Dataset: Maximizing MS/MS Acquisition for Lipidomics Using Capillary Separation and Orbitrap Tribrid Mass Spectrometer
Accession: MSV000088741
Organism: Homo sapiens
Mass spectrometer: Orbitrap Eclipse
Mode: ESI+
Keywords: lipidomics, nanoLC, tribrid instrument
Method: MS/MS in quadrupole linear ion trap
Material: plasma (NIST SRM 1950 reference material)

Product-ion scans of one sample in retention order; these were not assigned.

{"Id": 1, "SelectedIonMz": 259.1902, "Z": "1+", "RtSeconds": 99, "moz": [54.8930, 56.9231, 82.9850, 84.0240, 98.9290, 101.0270, 109.0080, 111.0390, 129.0580, 133.1230, 156.9880, 158.9240, 167.1280, 170.9591, 175.0571, 184.9771, 189.2090, 197.0210, 201.0750, 212.9201, 214.9940, 216.8671], "ab": [42, 28, 26, 31, 38, 58, 26, 100, 62, 27, 30, 95, 40, 33, 47, 51, 46, 29, 23, 76, 79, 48]}

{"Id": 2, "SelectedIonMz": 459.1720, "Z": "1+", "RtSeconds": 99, "moz": [73.0101, 91.0061, 149.0461, 150.0410, 167.0390, 168.0471, 221.0121, 222.1190, 225.0480, 225.9751, 227.9780, 238.9960, 240.0371, 243.8230, 281.0180, 286.0521, 291.1601, 295.1110, 296.2100, 299.1480, 299.8330, 300.1960], "ab": [32, 21, 71, 17, 62, 26, 37, 53, 91, 100, 14, 87, 67, 15, 22, 17, 13, 27, 26, 61, 56, 45]}

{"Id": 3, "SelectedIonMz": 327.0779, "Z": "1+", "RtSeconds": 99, "moz": [57.0620, 73.0630, 82.9340, 84.0420, 85.0341, 91.0630, 98.9860, 100.9601, 142.0500, 182.0561, 204.7760, 221.1080, 221.8761, 224.9920, 226.8481, 227.2380, 228.8211, 232.9810, 233.9010, 234.2350, 238.9830, 251.9331], "ab": [9, 9, 3, 3, 4, 12, 47, 4, 6, 4, 3, 99, 5, 44, 7, 5, 8, 3, 5, 8, 100, 6]}

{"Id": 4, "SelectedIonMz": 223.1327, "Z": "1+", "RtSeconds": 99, "moz": [57.0080, 72.9750, 74.9930, 90.9390, 93.0570, 95.0640, 121.0551, 123.1471, 148.9790, 177.0271, 209.0220], "ab": [4, 16, 6, 12, 9, 4, 5, 4, 100, 7, 6]}

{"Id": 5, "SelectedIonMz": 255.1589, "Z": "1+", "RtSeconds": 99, "moz": [54.9920, 56.9940, 68.9880, 81.0051, 83.0360, 85.0210, 95.0431, 97.0201, 98.9010, 107.0401, 109.1120, 111.1470, 121.1070, 125.1480, 135.0380, 137.0650, 139.0011, 141.9990, 159.1430, 209.0620, 211.0761, 236.9970], "ab": [48, 100, 59, 32, 58, 49, 38, 45, 30, 23, 48, 53, 29, 28, 27, 36, 27, 53, 41, 24, 32, 42]}

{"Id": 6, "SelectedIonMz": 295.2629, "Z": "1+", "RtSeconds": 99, "moz": [56.9750, 72.9581, 91.0561, 225.0571, 227.0361], "ab": [6, 23, 24, 100, 15]}

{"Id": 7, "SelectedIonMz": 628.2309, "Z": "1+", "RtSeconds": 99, "moz": [149.0080, 167.0581, 222.2191, 223.0711, 225.1390, 225.8951, 227.2090, 239.0060, 240.2490, 240.8380, 241.1960, 242.1841, 297.0730, 299.1880, 300.9540, 301.2580, 301.9830, 315.3820, 371.0680, 372.2050, 598.4610, 606.2350], "ab": [38, 35, 42, 76, 43, 66, 81, 100, 32, 42, 97, 38, 73, 91, 56, 52, 39, 40, 79, 32, 46, 38]}

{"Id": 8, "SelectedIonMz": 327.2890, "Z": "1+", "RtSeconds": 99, "moz": [56.9360, 66.9680, 71.0540, 85.0541, 95.0770, 98.9270, 105.0390, 112.9251, 136.9771, 152.0850, 152.9730, 171.1630, 174.8610, 191.1201, 211.0760, 215.1631, 228.0311, 233.0251, 251.0701, 291.1041, 309.1041], "ab": [13, 6, 4, 4, 14, 100, 3, 5, 3, 4, 19, 6, 15, 4, 4, 6, 4, 36, 14, 8, 6]}

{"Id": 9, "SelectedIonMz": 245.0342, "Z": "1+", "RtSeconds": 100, "moz": [54.9460, 55.9670, 56.9470, 72.9621, 83.0090, 84.0420, 86.0041, 98.9530, 109.0661, 121.0151, 132.8890, 135.0560, 144.9400, 148.9230, 160.8900, 162.9431, 170.9710, 203.9910, 217.0540, 218.9280, 222.0710, 227.2810], "ab": [79, 17, 22, 17, 59, 50, 21, 47, 15, 14, 15, 17, 80, 13, 66, 100, 16, 52, 74, 27, 80, 17]}

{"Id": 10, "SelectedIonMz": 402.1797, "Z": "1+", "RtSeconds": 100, "moz": [71.0330, 72.9470, 73.9981, 90.9201, 99.1280, 127.1380, 148.9320, 150.9290, 164.8871, 166.9070, 221.9730, 223.9720, 224.8500, 226.0251, 227.0200, 227.9531, 240.8861, 242.2050, 297.9940, 301.9790, 316.3710, 387.0130], "ab": [78, 20, 20, 20, 24, 32, 38, 33, 26, 20, 23, 63, 63, 71, 96, 100, 55, 29, 58, 93, 23, 34]}

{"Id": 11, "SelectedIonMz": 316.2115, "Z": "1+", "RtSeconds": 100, "moz": [54.9630, 71.0021, 82.0731, 92.0500, 93.0490, 95.0820, 96.9900, 122.1220, 139.1460, 139.9951, 149.9740, 150.8860, 203.2110, 204.0351, 215.9651, 226.0490, 227.1590, 229.1071, 257.1141, 263.1780, 281.1521, 298.0730], "ab": [76, 29, 23, 48, 20, 19, 37, 59, 36, 100, 67, 32, 44, 45, 29, 39, 79, 23, 21, 61, 27, 23]}

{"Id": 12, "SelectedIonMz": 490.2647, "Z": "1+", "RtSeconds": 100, "moz": [80.9160, 90.9260, 99.0460, 102.9420, 131.1121, 240.8161, 257.0611, 269.1431, 349.0331, 354.2511, 369.9400, 370.3300, 402.0730, 419.8860, 420.2241, 428.6890, 430.3890, 437.1320, 449.3110, 453.2961, 472.1711, 472.5040], "ab": [10, 18, 100, 10, 12, 13, 11, 16, 18, 16, 11, 10, 10, 16, 23, 11, 11, 10, 11, 10, 29, 14]}

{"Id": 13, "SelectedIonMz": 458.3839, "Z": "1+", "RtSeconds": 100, "moz": [89.1260, 109.0801, 123.0331, 125.9990, 127.0970, 153.1410, 173.1880, 177.1451, 180.7810, 181.1261, 187.1120, 198.9860, 203.2491, 247.1400, 314.7501, 331.2350, 342.7220, 356.0030, 359.9501, 386.9960, 412.1201, 441.2070], "ab": [8, 15, 8, 7, 100, 9, 9, 8, 12, 37, 9, 22, 25, 8, 10, 8, 7, 10, 10, 19, 13, 7]}

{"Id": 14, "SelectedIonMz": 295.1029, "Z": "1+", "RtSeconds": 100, "moz": [54.9050, 56.9110, 58.8940, 68.9160, 71.0680, 73.0661, 80.9931, 83.0121, 83.9621, 88.0640, 91.0360, 99.0610, 135.0510, 150.9930, 226.0851, 226.9490, 227.9351, 230.1211, 242.1051, 282.0550, 283.6990, 284.0450], "ab": [47, 50, 17, 18, 22, 58, 38, 18, 26, 33, 35, 57, 30, 18, 84, 80, 100, 28, 22, 58, 26, 19]}

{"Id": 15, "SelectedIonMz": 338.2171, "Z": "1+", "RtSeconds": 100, "moz": [59.0501, 69.0890, 70.9540, 87.0251, 88.0650, 93.0331, 101.0610, 111.0791, 133.0881, 134.9921, 159.1270, 171.1711, 196.8930, 215.0760, 216.2011, 227.9601, 243.1400, 260.9011, 266.8540, 275.1250, 281.8181, 320.0330], "ab": [7, 12, 6, 8, 7, 8, 100, 29, 7, 12, 9, 7, 8, 7, 8, 7, 7, 6, 9, 8, 7, 10]}

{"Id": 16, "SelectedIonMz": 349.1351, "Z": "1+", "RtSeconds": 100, "moz": [56.9960, 70.9190, 97.1191, 99.0320, 100.0820, 117.0201, 121.1450, 147.0421, 148.8970, 153.0821, 213.0190, 228.9801, 230.7430, 231.0890, 247.0281, 270.9451, 289.3151, 291.2281, 303.2681, 313.2850, 326.0821, 332.0370], "ab": [10, 4, 5, 8, 5, 4, 6, 86, 8, 4, 6, 100, 9, 4, 4, 12, 4, 4, 4, 6, 4, 6]}

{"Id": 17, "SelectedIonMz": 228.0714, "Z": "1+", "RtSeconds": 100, "moz": [54.9440, 72.9901, 83.0331, 123.0480, 149.0291, 209.1360], "ab": [100, 20, 44, 3, 3, 6]}

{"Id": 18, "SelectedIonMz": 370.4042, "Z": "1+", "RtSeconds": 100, "moz": [58.9090, 71.0480, 73.0390, 85.0160, 97.0370, 100.1100, 149.0020, 149.9940, 167.0461, 167.9830, 225.0951, 281.0670, 281.9280, 282.2850, 282.9770, 299.0140, 300.0580, 327.1221, 327.9240], "ab": [3, 5, 8, 3, 3, 3, 73, 45, 56, 46, 4, 7, 6, 4, 3, 36, 100, 5, 15]}

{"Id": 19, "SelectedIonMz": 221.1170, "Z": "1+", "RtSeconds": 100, "moz": [73.0330, 74.0700, 74.9980, 87.0340, 91.0320, 92.0281, 95.0380, 95.9580, 100.0400, 100.9221, 110.0890, 112.1110, 119.9480, 120.9131, 124.0191, 139.9261, 175.9861, 180.0670, 204.0330, 208.0510], "ab": [98, 51, 3, 9, 100, 64, 11, 6, 4, 4, 3, 3, 4, 3, 6, 3, 8, 4, 53, 10]}

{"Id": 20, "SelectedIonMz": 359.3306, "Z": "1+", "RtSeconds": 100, "moz": [54.9480, 99.0240, 99.9550, 177.1420, 226.0401, 269.1640, 270.1601], "ab": [7, 100, 40, 5, 8, 4, 20]}

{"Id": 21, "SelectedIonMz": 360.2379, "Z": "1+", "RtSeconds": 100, "moz": [54.9160, 55.9820, 56.9061, 69.0190, 88.0320, 99.0560, 99.9671, 101.0241, 105.0640, 111.1460, 115.1220, 141.1341, 142.0430, 162.9921, 175.0820, 213.1121, 226.9070, 247.2750, 269.0420, 271.0110, 288.9300, 342.2251], "ab": [10, 5, 5, 11, 22, 93, 21, 34, 24, 6, 26, 8, 21, 100, 6, 6, 8, 9, 6, 24, 6, 8]}

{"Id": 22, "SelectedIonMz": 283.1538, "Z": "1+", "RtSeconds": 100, "moz": [54.9511, 88.0360, 142.0780], "ab": [10, 35, 100]}

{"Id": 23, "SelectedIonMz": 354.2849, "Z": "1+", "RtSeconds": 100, "moz": [56.9880, 58.9750, 70.9460, 83.9070, 87.0451, 88.1200, 91.0450, 101.0830, 102.9170, 119.0960, 131.1340, 139.0090, 192.2000, 199.0430, 209.0681, 226.9081, 231.0590, 255.8870, 275.2721, 318.0870, 325.9781, 337.0861], "ab": [29, 57, 10, 7, 100, 13, 10, 35, 40, 10, 10, 10, 11, 8, 14, 8, 10, 9, 11, 12, 7, 7]}

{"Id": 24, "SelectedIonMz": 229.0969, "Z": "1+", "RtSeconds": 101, "moz": [54.9481, 69.0591, 82.9650, 88.1111, 100.0291, 108.0321, 109.0031, 114.0591, 115.0851], "ab": [6, 19, 4, 7, 100, 19, 4, 12, 8]}

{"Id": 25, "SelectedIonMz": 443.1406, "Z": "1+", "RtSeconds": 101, "moz": [56.9801, 71.0591, 121.0331, 139.1010, 185.1290, 203.1411, 222.0860, 239.0491, 240.0310], "ab": [6, 11, 4, 12, 28, 100, 5, 7, 6]}

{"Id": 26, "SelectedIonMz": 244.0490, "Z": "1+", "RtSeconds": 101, "moz": [55.0121, 73.0471, 84.9220, 102.9020, 111.9870, 130.0181, 131.9860, 133.9050, 142.9931, 158.0260, 159.9010, 161.9530, 169.9321, 188.0071, 213.8421, 215.9841, 225.8830, 234.1530], "ab": [100, 32, 7, 5, 11, 7, 7, 3, 3, 7, 43, 4, 3, 5, 4, 18, 3, 3]}

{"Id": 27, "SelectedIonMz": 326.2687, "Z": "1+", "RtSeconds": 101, "moz": [56.9301, 59.0160, 71.0270, 85.0891, 88.0230, 89.0621, 91.0090, 93.0831, 120.9700, 141.1651, 151.1200, 164.9031, 168.9521, 183.1221, 193.1510, 203.9271, 210.1511, 225.7621, 242.1150, 245.2401, 308.1400, 309.2960], "ab": [30, 100, 67, 14, 38, 39, 15, 10, 36, 9, 11, 22, 12, 29, 8, 9, 21, 11, 8, 15, 10, 24]}

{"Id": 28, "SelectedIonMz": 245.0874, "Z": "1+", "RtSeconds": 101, "moz": [55.0390, 55.9340, 72.9660, 83.0630, 84.0461, 86.0950, 99.0260, 140.0260, 142.9030, 144.9840, 158.8491, 160.9581, 162.9300, 170.9671, 175.0371, 179.0280, 188.9150, 204.0611, 214.9880, 216.9560, 219.0080, 222.0050], "ab": [39, 14, 18, 38, 39, 16, 39, 9, 8, 66, 7, 70, 100, 13, 9, 11, 10, 40, 11, 40, 20, 64]}

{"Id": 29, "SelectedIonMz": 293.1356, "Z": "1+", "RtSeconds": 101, "moz": [56.9371, 69.0050, 84.9920, 95.0360, 101.0790, 109.0861, 121.0210, 123.1371, 135.1270, 136.9950, 139.0601, 145.1450, 149.0031, 163.1100, 201.1500, 202.0971, 218.8870, 222.0340, 229.1200, 232.9411, 236.8760, 275.2040], "ab": [15, 4, 4, 4, 100, 6, 9, 7, 8, 9, 5, 4, 17, 5, 4, 4, 5, 5, 5, 5, 6, 9]}

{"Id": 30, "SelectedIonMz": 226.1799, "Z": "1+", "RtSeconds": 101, "moz": [54.9141, 73.0320, 83.1161, 123.0481, 209.1540], "ab": [100, 21, 55, 4, 5]}
